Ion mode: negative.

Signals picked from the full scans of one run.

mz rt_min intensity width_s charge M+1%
145.901 7.28 2.1e1 19 - -
661.313 7.33 5.8e1 8 1 30
707.344 7.33 3.8e1 14 - -
242.178 7.38 5.4e1 7 - -
393.110 7.38 2.3e1 4 - -
291.184 7.40 3.6e1 8 - -
161.897 7.43 3.7e1 6 - -
143.897 7.46 2.1e1 12 - -
188.886 7.46 1.8e1 24 - -
148.903 7.50 1.9e1 29 - -
137.012 7.52 1.8e1 6 - -
115.922 7.55 3.1e1 28 - -
158.892 7.57 3.3e1 8 - -
329.235 7.57 2.0e1 7 - -
102.942 7.60 1.8e1 8 - -
140.901 7.65 2.3e1 31 - -
161.894 7.70 3.5e1 20 - -
144.898 7.72 2.4e1 27 - -
501.271 7.75 4.5e1 12 - -
500.269 7.91 2.9e1 7 - -
143.900 7.91 2.5e1 26 - -
499.259 7.92 7.8e1 8 - -
161.895 7.94 4.2e1 91 - -
164.896 7.96 4.5e1 154 - -
158.895 8.04 4.0e1 32 - -
691.362 8.11 5.9e1 11 1 45
140.900 8.13 2.2e1 20 - -
737.364 8.13 1.9e1 6 - -
144.900 8.18 3.0e1 17 - -
735.357 8.25 3.8e1 6 1 40
689.345 8.26 1.5e2 10 - -
707.352 8.38 2.4e1 14 - -
158.895 8.40 4.2e1 33 - -
148.905 8.40 1.9e1 18 - -
223.029 8.43 4.3e1 10 - -
143.898 8.43 2.0e1 10 - -
145.901 8.47 1.8e1 23 - -
140.902 8.49 2.3e1 12 - -
143.901 8.55 2.3e1 9 - -
530.295 8.57 3.1e1 12 1 39
100.933 8.64 1.8e1 88 - -
971.446 8.69 3.7e1 9 - -
137.010 8.74 2.2e1 33 - -
447.224 8.81 2.2e1 17 - -
148.901 8.86 2.3e1 8 - -
855.400 8.91 5.5e1 7 - -
156.895 8.91 4.3e1 34 - -
809.389 8.93 8.6e1 9 1 46
855.389 8.93 4.1e1 8 - -
144.898 8.93 2.4e1 26 - -
527.289 8.96 3.1e1 12 - -
140.900 8.96 2.0e1 28 - -
490.265 9.00 2.1e1 10 - -
490.255 9.01 1.8e1 10 - -
633.014 9.03 3.3e1 7 - -
445.203 9.03 2.9e1 16 - -
526.097 9.05 4.4e1 6 - -
637.022 9.05 4.2e1 7 - -
528.083 9.05 3.9e1 6 - -
530.089 9.06 1.1e2 10 - -
635.022 9.06 7.1e1 10 - -
144.896 9.06 2.2e1 13 - -
782.956 9.06 2.1e1 7 - -
143.897 9.06 2.0e1 18 - -
636.008 9.06 1.8e1 11 - -
143.901 9.10 2.0e1 47 - -
161.896 9.37 3.6e1 29 - -
162.894 9.39 7.3e1 145 - -
158.893 9.42 3.1e1 23 - -
159.893 9.47 5.0e1 20 - -
190.890 9.47 1.9e1 15 - -
164.898 9.49 2.9e1 15 - -
873.426 9.51 3.3e1 13 1 61
683.335 9.54 6.8e1 10 1 52
368.981 9.59 5.3e1 11 - -
447.212 9.62 3.6e1 8 - -
161.892 9.62 3.0e1 8 - -
156.896 9.68 4.3e1 22 - -
164.894 9.76 2.8e1 13 - -
137.009 9.76 1.9e1 49 - -
144.895 9.83 2.1e1 8 - -
160.892 9.88 4.1e1 11 - -
164.897 9.90 2.2e1 10 - -
156.895 9.95 3.7e1 11 - -
137.009 9.95 2.0e1 71 - -
158.896 9.96 2.4e1 11 - -
161.896 10.00 3.2e1 12 - -
531.297 10.00 3.0e1 5 - -
156.896 10.03 3.7e1 102 - -
159.895 10.10 4.3e1 71 - -
146.899 10.10 2.6e1 57 - -
144.898 10.17 2.3e1 35 - -
164.898 10.20 2.7e1 15 - -
721.379 10.24 5.4e1 9 - -
675.371 10.24 3.9e1 9 - -
174.868 10.30 2.0e1 8 - -
158.893 10.32 2.6e1 31 - -
562.320 10.41 7.0e1 8 - -
711.365 10.44 1.9e1 7 - -
593.275 10.47 3.0e1 10 - -
160.894 10.49 4.5e1 72 - -
161.894 10.49 3.0e1 54 - -
474.268 10.59 7.0e1 12 - -
475.277 10.59 1.9e1 8 - -
563.317 10.64 3.0e1 7 - -
502.304 10.64 2.2e1 10 - -
562.322 10.66 9.1e1 9 - -
164.896 10.66 2.4e1 15 - -
418.981 10.70 2.0e1 15 - -
117.927 10.88 1.9e1 6 - -
164.895 11.07 2.6e1 27 - -
158.893 11.09 2.6e1 33 - -
117.926 11.09 1.9e1 12 - -
174.870 11.12 1.8e1 11 - -
476.285 11.14 6.1e1 6 - -
161.896 11.17 2.4e1 17 - -
564.339 11.19 5.9e1 7 - -
160.894 11.26 3.7e1 73 - -
753.418 11.26 2.8e1 5 1 39
143.901 11.31 1.8e1 11 - -
158.894 11.34 2.0e1 46 - -
159.898 11.36 3.4e1 5 - -
476.283 11.41 4.3e1 10 - -
723.397 11.41 2.0e1 8 1 45
564.337 11.44 7.3e1 8 - -
705.385 11.46 3.3e1 10 - -
159.896 11.51 2.8e1 11 - -
164.894 11.53 2.0e1 19 - -
699.382 11.58 3.0e1 7 - -
174.866 11.63 1.8e1 22 - -
144.899 11.65 2.5e1 13 - -
146.899 11.68 2.3e1 24 - -
505.264 11.75 3.5e1 10 - -
159.894 11.75 2.6e1 13 - -
100.934 11.75 2.6e1 92 - -
265.149 11.77 1.8e2 14 1 20
137.009 11.77 1.9e1 39 - -
431.222 11.80 2.8e1 8 - -
161.894 11.83 2.2e1 11 - -
164.897 11.85 2.5e1 17 - -
159.893 11.87 2.7e1 13 - -
162.893 11.97 3.6e1 51 - -
117.931 12.02 2.2e1 8 - -
117.928 12.04 2.4e1 19 - -
452.283 12.06 1.6e2 7 - -
540.337 12.09 1.9e2 7 1 29
480.307 12.12 6.0e1 8 - -
146.899 12.12 2.1e1 26 - -
156.896 12.16 2.0e1 10 - -
159.895 12.21 2.6e1 27 - -
174.866 12.21 2.0e1 13 - -
164.894 12.26 2.0e1 3 - -
156.896 12.35 2.3e1 50 - -
117.929 12.38 1.9e1 30 - -
158.895 12.38 1.8e1 10 - -
165.041 12.46 8.1e1 6 1 14
160.897 12.46 2.2e1 7 - -
161.896 12.58 2.3e1 15 - -
485.286 12.65 8.9e1 27 - -
112.986 12.65 2.1e1 5 - -
160.895 12.70 3.1e1 20 - -
160.891 12.87 2.0e1 8 - -
162.896 12.89 3.2e1 20 - -
159.896 12.89 2.2e1 31 - -
164.898 12.91 2.1e1 6 - -
311.174 13.01 3.6e1 8 - -
433.239 13.08 2.0e1 11 - -
100.935 13.09 3.4e1 115 - -
162.893 13.09 3.2e1 28 - -
485.280 13.14 2.9e1 8 - -
160.893 13.23 2.3e1 8 - -
481.259 13.30 1.5e2 10 1 30
159.892 13.30 1.9e1 11 - -
144.924 13.33 2.1e1 40 - -
162.896 13.38 3.2e1 14 - -
160.894 13.40 1.8e1 11 - -
309.177 13.42 9.4e1 15 - -
485.280 13.57 2.3e1 7 - -
162.893 13.62 2.6e1 26 - -
117.928 13.62 2.2e1 23 - -
144.922 13.72 2.2e1 26 - -
311.168 13.74 2.9e1 11 1 28
555.293 13.81 2.1e1 18 - -
159.894 13.81 1.9e1 24 - -
340.869 13.81 1.8e1 12 - -
162.896 13.86 2.5e1 17 - -
144.926 13.94 2.1e1 20 - -
117.929 14.08 1.9e1 12 - -
485.285 14.27 2.1e1 12 - -
112.986 14.33 3.0e1 27 - -
483.280 14.35 4.9e1 17 - -
653.270 14.39 3.7e1 9 - -
162.894 14.40 2.7e1 34 - -
485.277 14.45 1.9e1 16 - -
713.196 14.52 1.9e1 10 - -
485.286 14.61 2.1e1 10 - -
144.923 14.78 1.8e1 11 - -
162.897 14.96 1.8e1 8 - -
353.204 14.98 7.8e1 36 - -
160.898 15.03 2.2e1 12 - -
